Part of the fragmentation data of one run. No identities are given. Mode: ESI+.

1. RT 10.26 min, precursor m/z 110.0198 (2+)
Mz <- c(87.004, 113.964, 96.009, 131.974, 77.999, 72.937, 87.506, 90.948, 66.491, 86.506)
ab <- c(100, 25, 19, 13, 9, 3, 3, 2, 2, 2)

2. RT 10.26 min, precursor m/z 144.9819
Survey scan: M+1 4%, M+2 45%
Mz <- c(121.966, 62.929, 103.955, 144.982)
ab <- c(100, 16, 4, 2)

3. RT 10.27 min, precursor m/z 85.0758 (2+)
Mz <- c(85.076, 68.050, 58.065, 68.013, 81.761, 98.521, 56.179, 71.007, 67.731, 89.085, 60.114, 54.992, 65.291, 50.527, 59.976)
ab <- c(100, 15, 9, 1, 1, 1, 1, 1, 1, 1, 1, 1, 1, 1, 1)

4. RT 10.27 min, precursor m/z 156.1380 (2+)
Mz <- c(132.958, 150.969, 58.065, 111.984, 70.958, 72.937, 156.138, 88.968, 129.995, 173.985, 90.948, 83.049, 114.947, 113.964)
ab <- c(100, 82, 38, 36, 35, 11, 10, 8, 7, 6, 4, 3, 3, 2)

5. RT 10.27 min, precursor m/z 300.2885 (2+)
Mz <- c(136.062, 270.278, 282.278, 300.289, 254.284, 60.045, 63.007, 57.070, 137.065, 71.085, 95.085, 56.050, 85.101, 83.085, 81.070, 69.070, 264.268, 86.060, 147.027, 97.028, 97.101, 77.022)
ab <- c(100, 40, 27, 19, 12, 12, 8, 8, 7, 7, 6, 6, 5, 4, 4, 4, 3, 3, 3, 3, 3, 3)

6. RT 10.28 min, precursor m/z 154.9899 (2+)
Mz <- c(113.964, 131.974, 72.937, 90.948, 149.972, 131.961, 73.076, 98.984, 108.958, 67.054, 69.961, 109.101)
ab <- c(100, 54, 51, 40, 31, 24, 6, 6, 6, 4, 4, 2)

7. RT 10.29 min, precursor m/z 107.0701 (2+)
Mz <- c(89.060, 66.034, 91.054, 63.044, 79.054, 107.070, 119.060, 120.792, 110.336, 102.318, 115.141, 65.734, 100.547, 74.995, 79.253, 66.571)
ab <- c(100, 12, 10, 5, 5, 4, 3, 3, 3, 3, 2, 2, 2, 2, 2, 2)

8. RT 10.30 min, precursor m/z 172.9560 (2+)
Mz <- c(149.940, 131.930, 90.903, 108.914, 167.951)
ab <- c(100, 67, 52, 9, 5)

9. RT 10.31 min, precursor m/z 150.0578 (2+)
Mz <- c(150.055, 94.065, 122.060, 104.053, 56.050, 133.032, 106.065, 67.054, 168.065, 61.011, 102.055, 87.026, 74.060, 53.039, 74.024, 79.054, 90.903, 107.930)
ab <- c(100, 24, 21, 16, 14, 10, 9, 5, 5, 5, 4, 1, 1, 1, 1, 1, 1, 1)

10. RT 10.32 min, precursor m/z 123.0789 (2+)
Mz <- c(82.052, 72.937, 90.948, 123.080, 113.964, 99.948, 131.974, 81.070, 55.935, 80.049, 108.958, 117.959, 95.085, 67.054)
ab <- c(100, 33, 25, 17, 15, 11, 6, 5, 5, 5, 4, 3, 3, 3)

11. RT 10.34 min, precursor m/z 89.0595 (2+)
Mz <- c(87.004, 90.948, 72.937, 108.958, 96.009, 75.496, 74.998, 84.501, 99.948, 89.060, 77.999, 55.935, 84.003, 58.029, 86.506, 66.491)
ab <- c(100, 37, 35, 27, 18, 15, 12, 9, 8, 7, 7, 6, 4, 4, 3, 3)

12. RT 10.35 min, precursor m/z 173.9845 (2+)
Mz <- c(131.974, 150.969, 149.985, 132.958, 173.985, 155.974, 111.984, 104.053, 129.995, 56.050, 61.011, 70.958, 90.903, 149.940, 191.995, 150.940, 132.929, 72.937, 90.948, 91.903, 131.930, 88.968)
ab <- c(100, 63, 56, 49, 29, 26, 24, 24, 19, 14, 12, 11, 8, 6, 6, 6, 5, 5, 4, 4, 4, 4)

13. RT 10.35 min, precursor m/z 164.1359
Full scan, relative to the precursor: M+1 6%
Mz <- c(113.964, 131.974, 72.937, 90.948, 99.948, 108.958, 58.073)
ab <- c(100, 43, 23, 17, 6, 2, 2)

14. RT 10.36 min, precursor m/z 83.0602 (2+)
Mz <- c(83.060, 56.050, 55.055, 72.937, 90.948, 53.039, 99.948)
ab <- c(100, 70, 57, 8, 7, 2, 2)

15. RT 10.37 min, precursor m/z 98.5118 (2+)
Mz <- c(87.004, 113.964, 131.974, 96.009, 72.937, 57.045, 90.948, 81.045, 77.999, 70.029, 108.958, 71.060, 189.327, 82.029, 56.050, 77.332, 138.256, 90.739, 96.511)
ab <- c(100, 59, 21, 19, 15, 14, 13, 10, 4, 4, 4, 3, 2, 2, 2, 2, 2, 2, 2)

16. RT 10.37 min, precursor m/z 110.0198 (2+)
Mz <- c(87.004, 113.964, 77.999, 96.009, 131.974, 72.937, 86.506, 87.506, 66.491, 90.948)
ab <- c(100, 29, 14, 13, 12, 3, 3, 2, 2, 2)

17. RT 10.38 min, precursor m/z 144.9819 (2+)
Mz <- c(121.966, 62.929, 103.955, 144.982)
ab <- c(100, 16, 4, 2)

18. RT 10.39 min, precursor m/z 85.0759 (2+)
Mz <- c(85.076, 68.050, 58.065, 98.688, 100.249, 60.734, 67.054, 70.888, 78.813, 101.281)
ab <- c(100, 14, 11, 2, 1, 1, 1, 1, 1, 1)

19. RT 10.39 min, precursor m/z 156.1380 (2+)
Mz <- c(132.958, 150.969, 58.065, 70.958, 111.984, 156.138, 72.937, 88.968, 129.995, 173.985, 90.948, 83.049, 114.947)
ab <- c(100, 67, 38, 35, 33, 11, 10, 7, 7, 5, 5, 3, 2)

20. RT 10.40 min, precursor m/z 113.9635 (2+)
Mz <- c(72.937, 90.948, 113.964, 108.958, 131.974)
ab <- c(100, 70, 13, 9, 7)

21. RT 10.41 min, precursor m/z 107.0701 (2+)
Mz <- c(89.060, 63.044, 79.054, 91.054, 92.801, 108.652, 69.480, 102.771, 58.282, 56.617, 95.686, 61.200)
ab <- c(100, 13, 6, 4, 3, 3, 3, 3, 3, 3, 2, 2)

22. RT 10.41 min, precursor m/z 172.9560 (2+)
Mz <- c(149.940, 131.930, 90.903, 108.914, 167.951, 126.924)
ab <- c(100, 58, 47, 10, 6, 2)

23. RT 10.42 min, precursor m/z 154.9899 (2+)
Mz <- c(113.964, 72.937, 131.974, 90.948, 149.972, 131.961, 108.958)
ab <- c(100, 51, 50, 38, 16, 11, 6)

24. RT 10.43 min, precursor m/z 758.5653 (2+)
Mz <- c(184.073, 86.096, 125.000, 60.081)
ab <- c(100, 13, 5, 3)

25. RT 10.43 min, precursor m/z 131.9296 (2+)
Mz <- c(90.903, 149.940, 108.914, 62.929, 121.966, 131.930, 126.924, 88.004, 97.009, 86.006, 72.937, 88.076, 86.096)
ab <- c(100, 20, 18, 14, 12, 11, 6, 6, 4, 3, 3, 2, 2)

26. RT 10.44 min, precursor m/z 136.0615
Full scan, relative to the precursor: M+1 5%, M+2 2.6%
Mz <- c(136.062, 94.899, 91.054, 108.089, 95.060, 119.035, 118.967, 116.972, 68.049)
ab <- c(100, 2, 1, 1, 1, 1, 1, 1, 1)

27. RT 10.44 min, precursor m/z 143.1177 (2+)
Mz <- c(143.118, 125.107, 71.060, 59.061, 96.081, 84.081, 102.091, 132.958, 150.969, 85.065, 72.937, 90.948, 115.086, 70.958, 55.054)
ab <- c(100, 23, 6, 5, 4, 4, 3, 2, 2, 2, 1, 1, 1, 1, 1)

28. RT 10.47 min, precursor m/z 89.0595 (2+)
Mz <- c(87.004, 72.937, 90.948, 108.958, 75.496, 96.009, 77.999, 74.998, 99.948, 55.935, 84.501, 89.060, 86.506, 84.003, 66.491, 58.029, 71.940)
ab <- c(100, 40, 36, 25, 17, 14, 11, 10, 9, 7, 6, 5, 4, 4, 2, 2, 2)

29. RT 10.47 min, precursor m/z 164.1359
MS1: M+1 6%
Mz <- c(113.964, 131.974, 72.937, 90.948, 99.948, 108.958)
ab <- c(100, 38, 24, 17, 5, 2)

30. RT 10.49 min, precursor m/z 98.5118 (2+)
Mz <- c(87.004, 113.964, 131.974, 96.009, 72.937, 77.999, 57.045, 81.045, 90.948, 181.568, 71.060, 112.354, 82.029, 192.455, 55.935)
ab <- c(100, 57, 22, 20, 10, 8, 5, 4, 4, 2, 2, 2, 2, 2, 2)

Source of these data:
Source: Mus musculus
Instrument: Thermo Exactive Plus Orbitrap
Run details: material: bone marrow-derived macrophages; time: 9 h; method: HILIC, positive mode; treatment: cystine starvation plus LPS; genotype: wild type; chromatography: HILIC; XBridge BEH Amide (150 x 2.1mm, 2.5um)
Dataset: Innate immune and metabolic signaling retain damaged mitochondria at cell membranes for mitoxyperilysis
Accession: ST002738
